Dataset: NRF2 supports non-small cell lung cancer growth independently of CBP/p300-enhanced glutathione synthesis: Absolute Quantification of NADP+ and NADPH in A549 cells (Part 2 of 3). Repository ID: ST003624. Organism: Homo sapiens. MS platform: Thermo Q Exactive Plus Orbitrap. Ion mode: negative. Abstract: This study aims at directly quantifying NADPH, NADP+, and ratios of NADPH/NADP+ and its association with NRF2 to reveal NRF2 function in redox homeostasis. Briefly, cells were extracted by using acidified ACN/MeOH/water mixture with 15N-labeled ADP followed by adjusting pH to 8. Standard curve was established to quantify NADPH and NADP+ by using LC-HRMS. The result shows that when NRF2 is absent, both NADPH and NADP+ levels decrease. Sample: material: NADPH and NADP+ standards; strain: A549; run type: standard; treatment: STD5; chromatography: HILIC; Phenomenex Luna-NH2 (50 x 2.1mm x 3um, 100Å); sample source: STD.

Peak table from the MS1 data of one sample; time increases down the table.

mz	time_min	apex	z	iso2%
96.978	1.69	2.9e4	-	-
338.999	1.69	1.5e5	-	-
568.977	1.69	9.2e4	-	-
236.166	1.69	3.5e4	-	-
398.953	1.69	2.9e4	-	-
201.979	1.70	2.9e4	-	-
192.911	1.70	2.9e4	-	-
149.046	1.70	3.2e4	-	-
662.103	1.71	3.0e4	-	-
142.020	1.72	1.6e6	-	-
175.043	1.72	1.2e6	-	-
141.005	1.72	5.3e4	-	-
157.054	1.72	5.2e4	-	-
376.987	1.72	2.9e4	-	-
94.981	1.73	8.9e5	-	-
137.967	1.73	7.0e4	-	-
172.082	1.73	3.4e5	-	-
202.978	1.73	8.5e4	-	-
126.997	1.73	4.7e4	-	-
310.957	1.73	3.1e4	-	-
155.947	1.74	7.6e5	-	-
141.012	1.74	3.5e5	-	-
172.081	1.74	3.4e5	-	-
76.970	1.74	2.9e5	-	-
287.151	1.75	3.3e4	-	-
73.030	1.76	4.6e5	-	-
125.043	1.76	3.9e4	-	-
297.243	1.76	2.9e4	-	-
141.022	1.77	2.4e5	-	-
216.972	1.77	4.9e4	-	-
157.087	1.77	3.3e4	-	-
172.067	1.77	3.2e4	-	-
127.006	1.77	2.9e4	-	-
132.982	1.77	1.1e6	-	-
155.947	1.78	8.0e5	-	-
76.970	1.78	3.4e5	-	-
128.005	1.78	2.2e5	-	-
141.029	1.78	5.1e4	-	-
498.315	1.78	3.3e4	-	-
510.967	1.78	3.0e4	-	-
